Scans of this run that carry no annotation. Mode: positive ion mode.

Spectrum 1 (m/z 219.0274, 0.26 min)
| mass | norm. int. [%] |
| :--- | :--- |
| 219.0272 | 100 |
| 172.0951 | 34 |
| 84.9611 | 29 |
| 104.0677 | 19 |
| 129.0739 | 18 |
| 200.0424 | 15 |
| 97.0267 | 14 |
| 116.0680 | 13 |
| 109.9935 | 13 |
| 191.0261 | 13 |
| 172.0638 | 11 |
| 186.9974 | 11 |
| 190.0021 | 11 |
| 183.0099 | 10 |

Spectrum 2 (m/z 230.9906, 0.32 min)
| mass | norm. int. [%] |
| :--- | :--- |
| 230.9916 | 100 |
| 229.1562 | 88 |
| 229.0882 | 54 |
| 186.1044 | 37 |
| 221.0155 | 24 |
| 212.0122 | 20 |
| 127.0318 | 19 |
| 110.0064 | 19 |
| 211.9734 | 15 |
| 191.0374 | 14 |
| 200.0134 | 14 |
| 179.9919 | 13 |
| 131.0517 | 12 |
| 131.9702 | 12 |

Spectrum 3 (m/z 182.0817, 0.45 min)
| mass | norm. int. [%] |
| :--- | :--- |
| 159.9704 | 100 |
| 136.0749 | 60 |
| 182.0851 | 51 |
| 141.9603 | 45 |
| 165.0564 | 37 |
| 113.9623 | 31 |
| 177.9800 | 30 |
| 119.0489 | 24 |
| 131.9790 | 23 |
| 175.9818 | 18 |
| 123.0457 | 13 |
| 142.9886 | 12 |
| 165.0316 | 12 |
| 155.0272 | 11 |

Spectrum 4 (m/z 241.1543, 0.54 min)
| mass | norm. int. [%] |
| :--- | :--- |
| 241.1532 | 100 |
| 189.0557 | 13 |
| 162.0211 | 8 |
| 188.0444 | 6 |
| 182.0432 | 5 |
| 161.0586 | 5 |
| 205.1152 | 5 |
| 184.0900 | 5 |
| 186.9373 | 4 |
| 190.9841 | 4 |
| 95.0165 | 4 |
| 159.0403 | 4 |
| 174.9764 | 4 |
| 187.0412 | 4 |

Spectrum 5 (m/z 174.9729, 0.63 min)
| mass | norm. int. [%] |
| :--- | :--- |
| 174.9710 | 100 |
| 156.9655 | 28 |
| 160.0745 | 23 |
| 172.0378 | 22 |
| 125.0065 | 16 |
| 161.0979 | 13 |
| 157.1062 | 11 |
| 159.9682 | 9 |
| 160.9878 | 9 |
| 161.1413 | 7 |
| 169.9681 | 7 |
| 157.9985 | 6 |

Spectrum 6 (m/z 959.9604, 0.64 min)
| mass | norm. int. [%] |
| :--- | :--- |
| 959.9666 | 100 |
| 922.0218 | 66 |
| 267.0533 | 13 |
| 720.1741 | 12 |
| 291.9398 | 11 |
| 625.5228 | 11 |
| 899.7222 | 11 |
| 915.0607 | 11 |
| 774.1374 | 10 |
| 895.3774 | 9 |
| 352.9145 | 9 |
| 507.8410 | 9 |
| 629.6559 | 8 |
| 677.9777 | 8 |

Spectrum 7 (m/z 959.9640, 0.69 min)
| mass | norm. int. [%] |
| :--- | :--- |
| 922.0156 | 100 |
| 789.9872 | 23 |
| 957.9900 | 20 |
| 923.0392 | 19 |
| 493.4981 | 17 |
| 854.0556 | 17 |
| 617.0230 | 14 |
| 181.0462 | 13 |
| 184.0118 | 13 |
| 382.1023 | 13 |
| 816.6208 | 13 |
| 609.7480 | 12 |
| 625.3546 | 12 |
| 752.4178 | 12 |

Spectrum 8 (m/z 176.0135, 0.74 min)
| mass | norm. int. [%] |
| :--- | :--- |
| 176.0127 | 100 |
| 158.9659 | 53 |
| 158.0048 | 36 |
| 147.0461 | 29 |
| 151.0414 | 29 |
| 125.0030 | 24 |
| 125.9883 | 24 |
| 131.9996 | 21 |
| 150.0131 | 19 |
| 160.9938 | 18 |
| 156.9628 | 17 |
| 166.9885 | 16 |
| 102.1080 | 14 |
| 130.9671 | 14 |

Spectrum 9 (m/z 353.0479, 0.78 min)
| mass | norm. int. [%] |
| :--- | :--- |
| 353.0489 | 100 |
| 268.9565 | 15 |
| 233.1055 | 15 |
| 302.2146 | 14 |
| 336.9503 | 13 |
| 188.9874 | 12 |
| 284.0490 | 12 |
| 331.0577 | 12 |
| 99.0844 | 11 |
| 258.0410 | 11 |
| 121.0266 | 11 |
| 287.1134 | 11 |
| 267.1117 | 10 |
| 323.0014 | 10 |

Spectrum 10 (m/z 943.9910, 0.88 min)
| mass | norm. int. [%] |
| :--- | :--- |
| 943.9910 | 100 |
| 872.7892 | 10 |
| 372.1798 | 7 |
| 549.2584 | 6 |
| 203.0575 | 6 |
| 908.6972 | 6 |
| 826.0427 | 5 |
| 315.1496 | 5 |
| 485.9911 | 5 |
| 841.8231 | 5 |
| 604.1375 | 4 |
| 854.8685 | 4 |
| 397.1343 | 4 |
| 713.6353 | 4 |

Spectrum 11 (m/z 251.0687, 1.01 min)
| mass | norm. int. [%] |
| :--- | :--- |
| 251.0701 | 100 |
| 234.9519 | 28 |
| 176.9350 | 12 |
| 184.0080 | 11 |
| 240.0494 | 11 |
| 216.9286 | 11 |
| 237.9136 | 9 |
| 113.0058 | 9 |
| 121.0307 | 9 |
| 201.0293 | 9 |
| 170.0938 | 8 |
| 229.0876 | 7 |
| 209.9427 | 6 |
| 246.0427 | 6 |

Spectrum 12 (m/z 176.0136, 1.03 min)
| mass | norm. int. [%] |
| :--- | :--- |
| 156.9624 | 100 |
| 125.0017 | 84 |
| 157.9986 | 84 |
| 138.9631 | 71 |
| 119.0779 | 64 |
| 157.0558 | 58 |
| 169.9251 | 58 |
| 106.9622 | 56 |
| 167.9943 | 51 |
| 172.9637 | 31 |

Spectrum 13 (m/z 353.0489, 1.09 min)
| mass | norm. int. [%] |
| :--- | :--- |
| 353.0492 | 100 |
| 147.0425 | 20 |
| 121.0306 | 18 |
| 220.0289 | 18 |
| 351.0978 | 16 |
| 267.0103 | 13 |
| 148.0445 | 13 |
| 245.9507 | 13 |
| 119.0468 | 12 |
| 351.2640 | 12 |
| 302.9926 | 12 |
| 143.0175 | 10 |
| 244.9493 | 10 |
| 170.9678 | 10 |

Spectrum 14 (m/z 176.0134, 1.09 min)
| mass | norm. int. [%] |
| :--- | :--- |
| 158.0057 | 100 |
| 176.0123 | 54 |
| 150.0142 | 36 |
| 125.0032 | 31 |
| 156.9602 | 29 |
| 166.9281 | 26 |
| 96.0515 | 25 |
| 159.1203 | 23 |
| 158.9667 | 20 |
| 96.9922 | 17 |
| 132.0040 | 16 |
| 106.9900 | 15 |
| 134.9337 | 13 |

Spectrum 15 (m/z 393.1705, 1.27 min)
| mass | norm. int. [%] |
| :--- | :--- |
| 234.1117 | 100 |
| 393.1653 | 41 |
| 232.0996 | 39 |
| 189.0808 | 19 |
| 190.0881 | 18 |
| 175.0643 | 14 |
| 148.0371 | 8 |
| 177.0070 | 8 |
| 235.1161 | 7 |
| 85.0253 | 7 |
| 203.0406 | 7 |
| 266.0161 | 7 |
| 171.0634 | 6 |
| 188.0733 | 6 |

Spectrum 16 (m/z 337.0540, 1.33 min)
| mass | norm. int. [%] |
| :--- | :--- |
| 337.0542 | 100 |
| 105.0350 | 7 |
| 268.0144 | 4 |
| 335.1362 | 4 |
| 315.0448 | 3 |
| 276.9110 | 3 |
| 301.0518 | 3 |
| 250.0780 | 3 |
| 139.0033 | 3 |
| 325.0873 | 3 |
| 136.1757 | 3 |
| 221.0922 | 3 |
| 237.0150 | 3 |
| 318.1736 | 3 |

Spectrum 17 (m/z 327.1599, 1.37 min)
| mass | norm. int. [%] |
| :--- | :--- |
| 327.1633 | 100 |
| 239.0717 | 32 |
| 117.0904 | 21 |
| 297.1164 | 14 |
| 163.1034 | 12 |
| 241.0359 | 10 |
| 220.0179 | 10 |
| 255.0595 | 9 |
| 271.1006 | 9 |
| 249.0719 | 8 |
| 310.1457 | 8 |
| 178.0701 | 8 |
| 204.0704 | 8 |
| 270.0956 | 8 |

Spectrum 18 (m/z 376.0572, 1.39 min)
| mass | norm. int. [%] |
| :--- | :--- |
| 147.0440 | 100 |
| 233.0275 | 14 |
| 148.0477 | 9 |
| 119.0470 | 6 |

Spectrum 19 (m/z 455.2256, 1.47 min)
| mass | norm. int. [%] |
| :--- | :--- |
| 455.2262 | 100 |
| 453.2253 | 41 |
| 203.0526 | 18 |
| 177.0588 | 17 |
| 453.0666 | 8 |
| 329.0760 | 7 |
| 312.1380 | 6 |
| 121.0637 | 5 |
| 145.0286 | 5 |
| 291.1234 | 5 |
| 437.1088 | 5 |
| 343.0802 | 5 |
| 416.7954 | 5 |
| 438.0996 | 5 |

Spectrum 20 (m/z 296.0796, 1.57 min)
| mass | norm. int. [%] |
| :--- | :--- |
| 163.0394 | 100 |
| 273.0628 | 40 |
| 264.0576 | 9 |
| 105.0330 | 7 |
| 219.0166 | 7 |
| 203.0261 | 7 |
| 161.0137 | 5 |
| 255.0523 | 5 |
| 291.0305 | 5 |
| 296.0814 | 5 |
| 98.9749 | 5 |
| 110.9768 | 4 |
| 221.0351 | 4 |
| 285.0726 | 4 |

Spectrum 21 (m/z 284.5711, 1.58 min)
| mass | norm. int. [%] |
| :--- | :--- |
| 163.0379 | 100 |
| 273.0645 | 84 |
| 239.0551 | 13 |
| 237.0424 | 12 |
| 131.0000 | 9 |
| 232.9282 | 8 |
| 195.0168 | 7 |
| 272.0635 | 7 |
| 274.0562 | 7 |
| 278.9892 | 7 |
| 201.0072 | 7 |
| 263.0543 | 7 |
| 161.0130 | 6 |
| 248.9962 | 6 |

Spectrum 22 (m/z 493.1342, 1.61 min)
| mass | norm. int. [%] |
| :--- | :--- |
| 493.1365 | 100 |
| 147.0437 | 14 |
| 105.0323 | 14 |
| 245.1220 | 14 |
| 401.6553 | 11 |
| 229.0907 | 10 |
| 203.0231 | 9 |
| 326.1340 | 9 |
| 179.0233 | 9 |
| 176.0270 | 8 |
| 280.0662 | 8 |
| 444.5044 | 8 |
| 491.1438 | 8 |
| 299.0937 | 8 |

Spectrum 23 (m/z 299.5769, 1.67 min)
| mass | norm. int. [%] |
| :--- | :--- |
| 279.0630 | 100 |
| 193.0482 | 81 |
| 288.0646 | 31 |
| 237.0345 | 23 |
| 255.0395 | 18 |
| 133.0318 | 16 |
| 219.0280 | 16 |
| 144.9598 | 15 |
| 175.0384 | 14 |
| 110.9735 | 14 |
| 112.9907 | 14 |
| 85.0305 | 14 |
| 296.0228 | 13 |
| 137.0602 | 13 |

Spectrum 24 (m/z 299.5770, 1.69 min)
| mass | norm. int. [%] |
| :--- | :--- |
| 279.0644 | 100 |
| 193.0506 | 46 |
| 288.0695 | 41 |
| 279.0331 | 24 |
| 85.0277 | 21 |
| 216.0257 | 15 |
| 280.0690 | 14 |
| 231.1081 | 13 |
| 106.0351 | 13 |
| 119.0835 | 12 |
| 206.0342 | 12 |
| 289.0114 | 12 |
| 281.1068 | 11 |
| 297.0841 | 11 |

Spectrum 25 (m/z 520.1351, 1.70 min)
| mass | norm. int. [%] |
| :--- | :--- |
| 193.0512 | 100 |
| 209.0418 | 31 |
| 215.0346 | 21 |
| 355.0990 | 20 |
| 331.1000 | 17 |
| 498.4857 | 15 |
| 194.0504 | 15 |
| 371.1026 | 13 |
| 270.0562 | 10 |
| 85.0271 | 8 |
| 199.0747 | 8 |
| 356.1034 | 7 |
| 216.0389 | 7 |
| 349.0582 | 6 |

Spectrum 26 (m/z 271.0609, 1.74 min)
| mass | norm. int. [%] |
| :--- | :--- |
| 91.0536 | 100 |
| 264.0545 | 73 |
| 246.0453 | 27 |
| 134.0455 | 24 |
| 271.0610 | 18 |
| 228.0351 | 15 |
| 212.0394 | 12 |
| 92.0584 | 9 |
| 229.0406 | 9 |
| 252.0879 | 9 |
| 203.0414 | 8 |
| 247.0482 | 7 |
| 209.0523 | 6 |
| 265.0576 | 6 |

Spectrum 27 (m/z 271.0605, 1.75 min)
| mass | norm. int. [%] |
| :--- | :--- |
| 91.0540 | 100 |
| 246.0435 | 84 |
| 134.0462 | 79 |
| 264.0533 | 66 |
| 252.0883 | 65 |
| 271.0578 | 59 |
| 253.0013 | 32 |
| 219.0206 | 31 |
| 183.0340 | 26 |
| 250.9862 | 25 |
| 158.9918 | 23 |
| 229.0793 | 21 |
| 200.0398 | 20 |
| 205.0807 | 20 |

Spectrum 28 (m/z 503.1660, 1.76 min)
| mass | norm. int. [%] |
| :--- | :--- |
| 252.0866 | 100 |
| 193.0508 | 88 |
| 134.0452 | 24 |
| 355.1100 | 19 |
| 194.0585 | 11 |
| 303.1616 | 11 |
| 274.0588 | 10 |
| 483.1140 | 9 |
| 317.1120 | 8 |
| 331.1186 | 8 |
| 501.2168 | 8 |
| 357.1041 | 8 |
| 178.0226 | 8 |
| 253.0950 | 8 |

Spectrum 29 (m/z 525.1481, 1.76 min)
| mass | norm. int. [%] |
| :--- | :--- |
| 274.0717 | 100 |
| 523.1430 | 73 |
| 275.0747 | 30 |
| 207.0586 | 29 |
| 283.0986 | 21 |
| 187.0901 | 21 |
| 160.0941 | 20 |
| 322.1609 | 19 |
| 331.0984 | 19 |
| 393.0861 | 19 |
| 276.0757 | 18 |
| 173.0997 | 16 |
| 477.1082 | 16 |
| 195.1351 | 16 |

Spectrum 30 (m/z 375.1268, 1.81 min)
| mass | norm. int. [%] |
| :--- | :--- |
| 375.1257 | 100 |
| 230.1200 | 24 |
| 252.1247 | 12 |
| 329.1594 | 12 |
| 177.0171 | 11 |
| 223.0345 | 11 |
| 237.0152 | 11 |
| 354.8813 | 11 |
| 339.1165 | 11 |
| 294.9374 | 11 |
| 316.0645 | 11 |
| 171.0429 | 10 |
| 262.0739 | 10 |
| 284.9880 | 10 |

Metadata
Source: Citrus sinensis
MS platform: maXis 4G
Preparation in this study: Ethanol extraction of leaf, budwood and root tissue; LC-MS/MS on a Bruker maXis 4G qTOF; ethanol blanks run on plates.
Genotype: rootstock Sour Orange
Material: Roots
Setting: orchard grove
Health: Sick
Strain: Parson Brown scion
Disease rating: 4.5
Extract: ethanol
Project: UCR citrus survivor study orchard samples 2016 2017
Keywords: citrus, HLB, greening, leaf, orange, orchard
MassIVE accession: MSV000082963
